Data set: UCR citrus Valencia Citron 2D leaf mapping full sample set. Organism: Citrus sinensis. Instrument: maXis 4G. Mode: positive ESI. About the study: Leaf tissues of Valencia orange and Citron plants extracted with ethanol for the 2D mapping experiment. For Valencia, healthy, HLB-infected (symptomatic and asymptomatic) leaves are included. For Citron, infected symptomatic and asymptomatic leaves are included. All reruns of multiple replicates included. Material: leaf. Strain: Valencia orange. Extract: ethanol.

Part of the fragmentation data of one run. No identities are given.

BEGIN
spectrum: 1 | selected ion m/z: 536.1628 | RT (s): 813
# m/z	Abundance
149.045	0.318
167.057	0.362
281.051	0.388
299.061	1.000
300.060	0.279
359.022	0.265
415.032	0.265
503.104	0.444
519.131	0.462
536.161	0.259
END

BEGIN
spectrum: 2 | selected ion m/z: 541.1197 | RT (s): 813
# m/z	Abundance
150.053	0.028
282.271	0.032
283.047	0.040
301.058	0.032
505.100	0.069
507.099	0.038
521.136	0.050
538.165	0.037
539.135	0.028
541.120	1.000
END

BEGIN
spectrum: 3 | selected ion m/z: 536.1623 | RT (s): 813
# m/z	Abundance
149.045	0.439
281.053	0.665
299.060	1.000
344.973	0.257
503.098	0.752
504.106	0.309
505.108	0.265
519.138	0.583
521.138	0.317
536.163	0.639
END

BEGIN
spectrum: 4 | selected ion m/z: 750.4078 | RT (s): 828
# m/z	Abundance
147.118	0.065
219.091	0.061
693.343	0.159
694.344	0.048
695.352	0.067
709.380	1.000
710.388	0.366
711.379	0.460
712.378	0.095
713.383	0.052
END

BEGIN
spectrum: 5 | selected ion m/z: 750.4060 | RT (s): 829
# m/z	Abundance
331.147	0.043
387.207	0.035
487.186	0.027
693.352	0.086
695.349	0.025
709.379	1.000
710.385	0.390
711.382	0.501
712.380	0.170
713.374	0.033
END

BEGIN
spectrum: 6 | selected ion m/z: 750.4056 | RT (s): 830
# m/z	Abundance
331.153	0.033
471.152	0.033
487.177	0.027
693.346	0.085
694.347	0.027
695.348	0.037
709.380	1.000
710.381	0.355
711.377	0.438
712.381	0.113
END

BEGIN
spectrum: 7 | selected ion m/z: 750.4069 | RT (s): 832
# m/z	Abundance
331.149	0.026
693.350	0.058
694.353	0.046
695.338	0.029
709.379	1.000
710.382	0.341
711.380	0.396
712.381	0.124
713.374	0.030
END

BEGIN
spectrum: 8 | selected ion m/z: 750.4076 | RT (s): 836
# m/z	Abundance
431.119	0.070
471.149	0.087
487.181	0.065
693.348	0.208
694.350	0.110
695.346	0.092
709.379	1.000
710.383	0.348
711.379	0.444
712.382	0.124
END

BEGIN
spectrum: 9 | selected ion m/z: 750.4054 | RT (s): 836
# m/z	Abundance
275.093	0.031
377.192	0.033
655.306	0.039
693.315	0.035
693.356	0.085
695.344	0.054
709.380	1.000
710.383	0.344
711.375	0.347
712.377	0.140
END

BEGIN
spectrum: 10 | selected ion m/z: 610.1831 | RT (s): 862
# m/z	Abundance
149.046	0.223
221.082	0.247
266.997	0.295
285.012	0.539
299.060	0.439
355.073	1.000
356.068	0.332
400.988	0.151
577.125	0.151
610.185	0.825
END

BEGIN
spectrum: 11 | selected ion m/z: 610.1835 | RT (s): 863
# m/z	Abundance
149.041	0.084
239.094	0.294
266.997	0.076
281.049	0.086
285.014	0.081
299.060	0.159
355.070	0.805
356.068	0.217
418.994	0.080
610.183	1.000
END

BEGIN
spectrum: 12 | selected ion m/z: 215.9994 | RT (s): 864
# m/z	Abundance
80.946	0.154
87.976	0.422
88.983	0.058
90.976	0.120
162.995	0.075
169.155	0.060
173.989	1.000
186.016	0.080
203.020	0.065
215.998	0.113
END

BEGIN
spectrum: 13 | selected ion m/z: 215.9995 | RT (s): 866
# m/z	Abundance
80.946	0.282
87.975	0.559
90.976	0.200
149.979	0.089
160.973	0.086
173.989	1.000
175.005	0.083
192.015	0.098
194.105	0.089
216.002	0.117
END

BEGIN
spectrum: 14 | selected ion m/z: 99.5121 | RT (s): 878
# m/z	Abundance
74.941	0.265
75.924	0.174
78.998	0.417
83.996	0.235
84.992	0.212
88.003	0.742
90.000	0.394
97.011	1.000
97.065	0.182
97.087	0.121
END

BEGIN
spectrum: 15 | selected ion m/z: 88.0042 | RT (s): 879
# m/z	Abundance
77.500	1.000
81.994	0.558
85.008	0.591
END

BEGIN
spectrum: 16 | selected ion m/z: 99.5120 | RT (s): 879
# m/z	Abundance
78.999	0.323
79.996	0.097
83.996	0.160
87.003	0.065
88.004	1.000
89.003	0.288
91.005	0.075
92.998	0.055
97.010	0.732
98.007	0.308
END

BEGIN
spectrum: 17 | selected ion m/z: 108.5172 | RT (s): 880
# m/z	Abundance
77.999	0.349
80.934	0.093
87.004	1.000
88.004	0.101
95.011	0.225
96.009	0.225
98.013	0.554
98.945	0.326
100.942	0.093
106.022	0.147
END

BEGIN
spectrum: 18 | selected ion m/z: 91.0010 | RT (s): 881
# m/z	Abundance
74.939	0.038
75.945	0.023
79.015	0.028
79.028	0.029
79.997	0.100
80.109	0.025
85.926	0.039
88.004	1.000
89.002	0.410
91.000	0.024
END

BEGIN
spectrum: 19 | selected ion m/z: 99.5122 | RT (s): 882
# m/z	Abundance
78.999	0.507
83.998	0.103
87.004	0.911
88.004	1.000
88.023	0.138
89.002	0.138
94.926	0.138
96.008	0.246
97.009	0.158
98.002	0.182
END

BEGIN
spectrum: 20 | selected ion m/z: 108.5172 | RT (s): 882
# m/z	Abundance
77.998	0.219
86.008	0.161
87.003	1.000
89.032	0.082
90.990	0.063
95.012	0.054
96.010	0.294
98.014	0.114
98.938	0.096
99.950	0.049
END

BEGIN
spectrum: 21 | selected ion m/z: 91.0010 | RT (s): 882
# m/z	Abundance
78.998	0.226
79.997	0.101
85.023	0.074
87.006	0.180
87.972	0.084
88.004	1.000
88.025	0.150
88.091	0.079
88.981	0.101
89.002	0.526
END

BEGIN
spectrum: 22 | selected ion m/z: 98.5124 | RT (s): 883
# m/z	Abundance
77.002	0.138
77.996	0.134
82.998	0.143
83.995	0.088
86.007	0.309
87.006	1.000
88.008	0.143
96.007	0.124
97.009	0.300
END

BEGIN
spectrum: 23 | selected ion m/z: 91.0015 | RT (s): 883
# m/z	Abundance
76.012	0.074
79.003	0.143
82.997	0.069
84.994	0.071
85.025	0.082
87.004	0.079
88.004	1.000
88.021	0.196
89.004	0.281
END

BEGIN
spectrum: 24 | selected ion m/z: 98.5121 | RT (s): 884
# m/z	Abundance
77.998	1.000
79.000	0.159
82.928	0.165
82.996	0.386
86.004	0.148
87.003	0.920
95.010	0.216
96.009	0.733
97.011	0.483
END

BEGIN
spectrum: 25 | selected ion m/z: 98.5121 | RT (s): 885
# m/z	Abundance
78.000	0.239
86.006	0.126
87.004	1.000
88.020	0.075
90.004	0.075
90.949	0.042
95.012	0.066
95.065	0.077
96.010	0.501
97.009	0.131
END

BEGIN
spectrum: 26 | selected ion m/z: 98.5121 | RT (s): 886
# m/z	Abundance
77.998	0.163
79.013	0.055
80.934	0.051
85.992	0.055
86.007	0.116
87.003	1.000
88.023	0.080
89.002	0.082
96.008	0.298
97.011	0.118
END

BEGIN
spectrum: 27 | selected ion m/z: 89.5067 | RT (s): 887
# m/z	Abundance
77.999	0.206
82.998	0.028
86.007	0.118
87.004	1.000
88.004	0.026
END

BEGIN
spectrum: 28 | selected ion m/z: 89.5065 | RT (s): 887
# m/z	Abundance
77.998	0.320
82.996	0.049
86.007	0.066
87.004	1.000
88.005	0.043
END

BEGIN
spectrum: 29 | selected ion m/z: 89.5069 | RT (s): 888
# m/z	Abundance
77.999	0.344
82.995	0.095
86.005	0.071
87.004	1.000
88.003	0.049
END

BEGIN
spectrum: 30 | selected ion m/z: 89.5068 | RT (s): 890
# m/z	Abundance
77.998	0.164
78.997	0.021
86.007	0.056
87.004	1.000
88.004	0.042
END

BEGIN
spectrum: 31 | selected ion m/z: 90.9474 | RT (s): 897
# m/z	Abundance
77.999	0.363
79.997	0.042
82.996	0.068
83.995	0.034
84.995	0.035
85.010	0.035
86.008	0.063
87.005	1.000
88.004	0.068
90.946	0.106
END

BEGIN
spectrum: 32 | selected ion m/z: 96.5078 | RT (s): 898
# m/z	Abundance
77.001	0.089
77.998	0.340
81.937	0.048
81.996	0.034
82.997	0.092
86.939	0.043
87.005	1.000
88.004	0.098
89.003	0.058
90.948	0.101
END

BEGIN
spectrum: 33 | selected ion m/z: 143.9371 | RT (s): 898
# m/z	Abundance
84.957	0.047
98.950	0.051
111.948	0.056
115.962	0.027
121.967	1.000
123.965	0.066
125.967	0.049
129.962	0.064
131.962	0.257
133.955	0.100
END

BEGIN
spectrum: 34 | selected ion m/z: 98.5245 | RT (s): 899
# m/z	Abundance
78.000	0.312
78.999	0.054
79.997	0.034
86.006	0.055
87.004	1.000
88.005	0.076
90.947	0.089
94.013	0.038
96.009	0.222
97.016	0.055
END

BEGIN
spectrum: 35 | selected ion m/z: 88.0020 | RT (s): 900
# m/z	Abundance
76.998	0.143
77.999	1.000
79.997	0.076
82.998	0.277
83.999	0.073
86.005	0.454
88.005	0.294
END

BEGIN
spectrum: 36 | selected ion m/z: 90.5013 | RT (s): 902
# m/z	Abundance
77.998	0.089
82.997	0.075
86.005	0.092
87.003	1.000
END

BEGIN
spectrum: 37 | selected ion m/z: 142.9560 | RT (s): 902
# m/z	Abundance
90.944	0.180
97.970	0.075
100.947	0.112
103.954	0.071
104.001	0.105
113.964	0.186
121.967	1.000
131.961	0.247
132.953	0.163
140.953	0.353
END

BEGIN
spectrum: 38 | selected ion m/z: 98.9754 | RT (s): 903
# m/z	Abundance
77.998	0.226
79.940	0.081
83.074	0.118
83.996	0.118
87.004	1.000
88.007	0.093
93.001	0.087
96.010	0.077
98.976	0.195
END
